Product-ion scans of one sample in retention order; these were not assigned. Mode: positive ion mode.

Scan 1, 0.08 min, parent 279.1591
71.086|3
149.023|100
214.116|3

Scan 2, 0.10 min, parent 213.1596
88.076|100
95.858|5
114.055|6
154.017|6
213.161|27

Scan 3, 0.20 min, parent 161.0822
54.034|10
68.050|39
69.045|5
79.030|6
93.045|71
95.061|11
96.045|23
105.070|12
111.055|6
119.061|12
119.086|10
120.056|81
121.064|26
133.065|7
133.101|6
134.071|23
161.082|100

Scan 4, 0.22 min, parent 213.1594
52.120|6
58.877|6
61.483|6
65.832|10
65.838|10
65.841|12
88.076|100
96.304|6
124.667|5
133.628|5
140.773|5
163.274|6
213.160|22

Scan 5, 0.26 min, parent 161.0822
57.077|6
68.050|31
79.029|9
92.050|6
93.045|53
95.061|22
96.045|13
105.070|27
119.061|8
119.086|11
120.056|85
121.064|22
133.101|11
134.071|10
161.082|100

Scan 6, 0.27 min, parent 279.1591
57.071|4
149.023|100
150.026|3

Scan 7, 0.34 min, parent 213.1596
55.907|5
64.142|22
64.146|51
65.532|4
70.215|5
86.315|5
86.442|5
88.076|100
96.767|13
100.199|5
124.576|5
171.273|5
171.310|5
205.452|5
213.161|6

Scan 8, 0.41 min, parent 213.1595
53.352|6
54.857|6
55.326|5
64.147|65
64.150|18
88.076|100
96.674|6
102.335|6
213.160|7

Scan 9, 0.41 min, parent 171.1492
69.070|5
72.045|79
83.086|25
89.071|100
171.149|79

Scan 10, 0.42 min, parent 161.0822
54.035|16
68.050|22
69.045|5
79.030|6
92.050|5
93.045|58
95.061|26
96.045|19
105.070|23
108.055|4
111.056|6
119.061|18
119.086|8
120.056|64
121.064|26
133.102|8
134.071|18
136.052|6
161.082|100

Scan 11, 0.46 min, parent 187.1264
64.076|100
70.968|5
74.922|6
83.086|25
88.022|91
110.122|6
187.126|14

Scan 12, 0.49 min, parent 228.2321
65.754|32
66.322|7
69.784|5
70.588|6
70.807|6
99.643|6
110.470|7
198.662|6
209.805|6
228.232|100

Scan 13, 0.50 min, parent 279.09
71.086|4
149.023|100
150.026|5
240.746|4
279.092|34

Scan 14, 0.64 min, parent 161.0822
54.034|7
57.046|4
68.050|34
68.101|4
79.029|5
92.050|4
93.045|64
94.040|5
95.061|17
96.045|17
105.070|18
108.056|4
111.056|7
119.061|18
119.086|9
120.056|74
121.064|33
133.101|5
134.071|16
144.055|4
161.083|100

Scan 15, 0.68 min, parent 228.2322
88.076|11
114.131|7
154.823|7
224.822|9
228.232|100

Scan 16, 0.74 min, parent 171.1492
50.936|5
72.045|94
83.086|21
89.071|100
171.150|84

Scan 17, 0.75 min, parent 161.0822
54.035|16
68.050|33
69.045|5
79.030|15
92.050|7
93.045|68
95.061|19
96.045|21
105.070|17
107.061|5
108.056|5
119.060|18
119.086|6
120.056|81
121.064|27
124.890|3
134.071|22
136.050|4
146.059|5
161.082|100

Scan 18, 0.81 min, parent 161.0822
54.035|9
66.034|4
67.030|7
68.050|37
69.045|7
79.030|23
92.050|8
93.045|62
94.040|4
95.061|18
96.045|22
105.045|3
107.061|5
108.056|6
111.056|9
119.061|17
120.056|82
121.064|28
132.056|3
134.071|19
136.050|4
161.082|100

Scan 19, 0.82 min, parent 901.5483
69.071|4
473.190|4
499.213|23
500.212|4
501.236|4
516.214|3
517.223|23
518.229|6
527.209|5
529.224|25
530.228|4
535.234|6
545.219|100
546.222|21
555.203|9
563.227|5
573.213|26
574.217|5
605.239|13

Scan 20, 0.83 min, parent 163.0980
54.035|100
81.045|77
82.053|3
95.061|8
107.086|4
112.967|3
113.964|8
121.064|8
121.076|6
122.072|76
123.079|6
136.087|30
140.082|5
146.071|4
163.098|77

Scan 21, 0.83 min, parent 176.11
61.011|29
63.927|11
72.938|15
79.022|38
82.053|6
89.940|7
90.948|11
116.972|47
120.941|7
122.941|31
132.961|33
134.071|6
134.956|100
135.079|10
143.941|12
145.957|9
148.956|24
150.951|76
152.952|6
152.966|28
153.959|20
168.962|13

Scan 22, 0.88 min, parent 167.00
61.011|35
62.019|9
62.991|11
71.930|12
72.938|10
78.014|21
79.022|58
88.953|7
90.948|14
114.986|12
115.964|14
115.984|9
116.909|18
117.960|8
134.920|100
139.000|19
141.016|16
142.967|56
143.967|17
150.951|13
152.930|23
157.011|96

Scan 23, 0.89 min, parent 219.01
61.011|28
62.019|4
63.007|6
65.039|4
79.022|3
133.959|5
134.956|68
139.000|5
140.996|4
150.951|48
152.967|23
157.011|56
158.014|11
159.007|100
168.962|9
174.951|10
178.946|13
192.962|67
196.957|9
200.999|5
219.010|12

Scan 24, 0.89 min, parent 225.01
55.935|12
61.011|14
62.019|100
63.022|5
64.015|8
71.930|19
72.938|11
90.948|14
105.917|5
118.925|11
134.956|8
136.935|5
137.012|21
146.996|12
150.951|7
151.959|6
155.022|6
155.975|5
165.007|68
166.008|8
178.946|6
183.017|6

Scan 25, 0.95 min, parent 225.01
55.935|11
61.011|16
62.019|100
63.022|6
64.015|9
71.930|18
72.938|7
87.907|4
89.940|5
90.948|11
118.925|10
119.001|5
134.956|9
137.012|27
146.996|15
150.951|10
155.022|10
165.007|91
165.055|4
166.008|9
178.946|7
183.017|11

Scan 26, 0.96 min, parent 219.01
61.011|29
63.007|7
134.956|29
140.996|5
150.951|23
152.967|10
157.011|61
158.014|16
158.954|5
159.007|100
168.962|5
174.952|7
178.946|6
192.962|62
201.000|6
219.010|11

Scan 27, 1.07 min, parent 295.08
61.011|7
65.032|12
103.039|3
163.039|28
193.050|10
213.886|7
216.977|22
225.886|12
234.988|100

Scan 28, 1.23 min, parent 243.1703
84.960|4
85.065|38
113.060|28
114.092|100
115.095|4
131.118|14
197.060|5
208.133|3

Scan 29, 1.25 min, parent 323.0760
79.022|36
137.023|10
163.039|98
169.065|9
177.055|91
189.054|21
193.050|10
197.060|28
201.055|31
203.033|9
205.050|100
207.029|35
213.055|11
215.070|24
217.049|49
228.929|11
229.051|9
231.065|20
241.050|24
245.044|11
245.931|18
259.060|10

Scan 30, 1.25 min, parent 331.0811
63.969|5
85.029|7
107.049|100
108.053|4
135.044|9
151.039|6
153.018|3
163.039|5
173.023|15
177.018|6
191.034|22
195.029|85
196.033|4
239.070|30
257.081|43
258.084|4
267.065|14
285.076|20
313.070|11

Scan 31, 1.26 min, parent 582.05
150.951|18
221.963|9
266.958|63
299.974|20
300.008|40
307.961|10
325.952|35
326.962|100
328.003|11
331.999|19
341.981|19
355.997|19
357.004|21
366.991|11
375.015|8
383.995|34
385.000|68
399.992|11
403.011|21
421.024|10
462.005|8
463.013|9

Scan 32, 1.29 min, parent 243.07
84.960|28
85.065|3
114.091|43
119.049|32
145.065|12
147.044|13
159.080|3
162.974|9
164.969|8
169.065|7
171.081|6
173.060|11
180.984|9
181.065|7
184.052|10
185.059|3
187.075|10
197.060|100
198.063|10
201.055|6
215.070|17

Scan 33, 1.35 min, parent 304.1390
60.045|11
62.019|4
66.069|4
69.034|11
69.070|24
71.086|11
81.034|4
85.029|85
97.029|47
97.065|7
103.039|9
109.029|13
114.091|21
127.039|16
142.086|96
156.102|7
184.097|100
185.100|4
208.097|23
245.190|7
246.194|3
250.106|4

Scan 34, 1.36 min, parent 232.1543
55.055|5
69.070|4
96.081|3
101.060|5
114.092|100
115.076|3
115.095|5
132.102|18
214.144|26
215.147|3

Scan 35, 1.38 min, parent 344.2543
89.060|8
96.081|7
114.092|100
115.095|3
131.118|21
214.143|4
227.175|37
228.159|13
244.202|15
326.244|12
327.226|12

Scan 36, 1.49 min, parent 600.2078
107.049|68
165.018|13
181.050|20
195.029|17
205.049|31
207.029|58
225.040|28
231.029|100
237.040|6
243.029|12
247.059|27
249.039|26
261.038|21
265.071|6
273.039|56
291.049|29
295.060|56
301.071|16
313.070|56
343.081|18
367.080|14
379.082|5

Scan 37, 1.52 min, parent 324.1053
61.011|6
114.091|8
120.057|11
147.044|32
152.107|11
191.034|66
228.928|27
245.932|12
246.939|30
263.942|14
324.105|100

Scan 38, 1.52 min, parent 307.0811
61.029|13
121.029|19
133.065|20
147.044|64
161.060|100
171.080|9
173.060|31
177.055|17
181.064|12
185.060|14
187.039|15
187.075|11
189.054|84
191.034|34
197.059|13
199.075|18
201.054|73
213.054|18
215.070|24
225.055|8
229.049|20
243.065|21

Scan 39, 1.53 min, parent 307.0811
61.029|15
121.028|23
133.065|25
147.044|64
148.047|13
161.060|100
162.063|17
173.060|31
177.055|16
185.060|16
187.038|12
189.054|72
190.058|21
191.033|34
197.060|14
199.075|16
201.054|69
202.058|15
213.054|14
215.070|21
229.049|20
243.065|19

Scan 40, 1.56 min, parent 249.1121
129.070|22
131.086|36
143.085|9
144.057|8
145.064|9
157.065|18
159.080|87
161.096|25
170.073|10
170.914|16
171.080|20
187.075|49
188.079|8
188.925|27
189.091|32
199.075|9
204.078|37
205.084|8
216.078|14
221.117|9
231.102|23
249.112|100

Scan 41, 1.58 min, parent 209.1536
57.071|4
71.050|5
81.070|4
93.070|4
95.049|10
99.044|22
109.065|100
110.068|5
111.081|3
131.086|3
133.101|8
135.080|5
151.111|3
153.091|16
173.132|4
185.928|5
191.143|5
203.938|12
209.153|6

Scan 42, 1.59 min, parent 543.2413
65.054|5
128.076|1
185.030|2
219.966|1
275.073|2
335.094|11
349.054|1
411.197|5
433.277|1
517.367|1
525.233|2
543.241|100

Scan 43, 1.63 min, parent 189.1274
69.034|6
79.022|5
91.055|3
105.070|6
119.086|18
131.086|5
133.065|3
133.101|6
143.085|6
144.947|10
145.101|23
147.080|9
147.117|27
156.093|33
157.096|3
159.117|18
161.096|3
161.132|6
171.117|92
172.120|7
174.104|10
189.127|100

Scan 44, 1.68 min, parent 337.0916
163.075|9
169.065|14
177.054|83
191.070|100
197.060|32
199.039|8
203.070|39
207.065|10
213.054|11
214.062|14
215.070|41
217.050|14
219.065|68
221.045|28
225.886|11
229.086|42
231.064|62
243.066|31
245.080|34
259.059|25
273.076|11
337.091|11

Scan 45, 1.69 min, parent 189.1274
69.034|6
79.022|7
91.055|3
105.070|7
119.086|16
131.085|5
133.101|7
143.086|7
144.947|16
145.101|21
147.080|7
147.117|23
156.093|36
159.117|14
161.132|5
171.117|86
172.120|8
174.104|11
189.127|100

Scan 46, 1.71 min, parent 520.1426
66.027|4
109.065|10
150.951|7
161.961|6
178.946|5
185.963|6
191.954|100
192.956|4
204.962|9
209.964|16
215.971|7
217.969|6
264.080|5
293.986|5

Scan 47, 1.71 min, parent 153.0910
71.930|4
79.055|3
81.070|6
93.070|13
95.050|78
107.086|6
109.065|100
109.959|3
110.068|4
111.045|3
111.081|64
111.969|6
123.008|5
130.967|5
135.081|7
148.977|6
153.091|24

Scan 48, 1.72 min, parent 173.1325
81.070|2
105.070|5
117.070|3
119.086|4
131.086|63
131.930|2
132.089|3
143.086|2
144.094|2
145.101|19
150.014|2
158.109|19
173.132|100

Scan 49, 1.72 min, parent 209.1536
57.071|5
71.050|5
81.070|4
93.070|3
95.050|11
99.044|23
109.065|100
110.068|5
111.081|4
133.101|8
135.080|5
153.091|16
173.132|4
191.143|5
203.938|3
209.154|6

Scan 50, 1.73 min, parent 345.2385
69.070|3
96.081|7
114.092|100
132.102|17
227.176|8
228.159|58
229.162|4
245.186|17
327.228|20

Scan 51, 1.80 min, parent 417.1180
85.029|3
147.044|14
165.018|31
177.018|13
183.029|10
191.034|21
195.029|4
219.029|100
220.032|7
231.029|36
233.044|5
243.029|13
249.039|11
261.039|31
279.049|5
285.075|22
297.076|22
339.086|12
351.086|7

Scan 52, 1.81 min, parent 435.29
147.044|11
165.018|36
177.018|10
191.034|11
195.029|100
196.033|7
219.029|54
231.029|43
243.029|11
249.040|8
261.039|24
285.075|21
297.076|13
339.087|7
351.087|5
435.294|41

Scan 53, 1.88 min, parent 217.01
61.011|12
114.092|20
115.095|21
139.000|7
157.011|100
217.013|3

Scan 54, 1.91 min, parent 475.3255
107.049|1
228.808|1
281.081|1
362.921|1
373.237|1
475.325|100

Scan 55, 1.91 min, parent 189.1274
69.034|4
79.022|13
81.070|3
95.049|3
95.086|3
105.070|14
107.086|7
119.086|31
131.086|15
133.101|13
143.086|10
144.947|27
145.101|20
147.080|16
147.117|45
156.093|29
159.117|12
161.096|4
161.132|13
171.117|65
174.104|12
189.127|100

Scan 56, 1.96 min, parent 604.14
185.042|5
229.068|11
308.028|30
309.035|18
310.038|5
317.084|100
318.087|23
604.134|17

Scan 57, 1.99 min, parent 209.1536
71.050|65
93.070|13
95.086|18
107.086|39
109.065|21
109.101|17
121.101|57
123.117|21
133.101|42
139.111|35
149.132|37
151.112|100
163.148|24
167.143|38
167.954|14
173.132|32
185.928|28
185.964|20
186.927|22
191.143|43
203.938|54
209.153|87

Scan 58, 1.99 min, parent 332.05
253.013|3
271.023|19
272.027|5
299.018|100
300.022|36
301.026|4
316.021|56
317.024|19
332.048|20

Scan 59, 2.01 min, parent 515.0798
63.848|14
63.852|100
88.169|5
141.752|5
185.044|5
267.878|6

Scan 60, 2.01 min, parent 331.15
271.023|18
299.018|100
300.022|12
316.021|51
317.024|5

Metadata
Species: Euphorbiaceae
MS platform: Q-Exactive Plus
Preparation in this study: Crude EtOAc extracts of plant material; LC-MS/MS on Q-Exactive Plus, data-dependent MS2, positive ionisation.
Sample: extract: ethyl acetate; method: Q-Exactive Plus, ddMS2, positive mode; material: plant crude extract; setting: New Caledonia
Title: New Caledonian Euphorbiaceae part2
MassIVE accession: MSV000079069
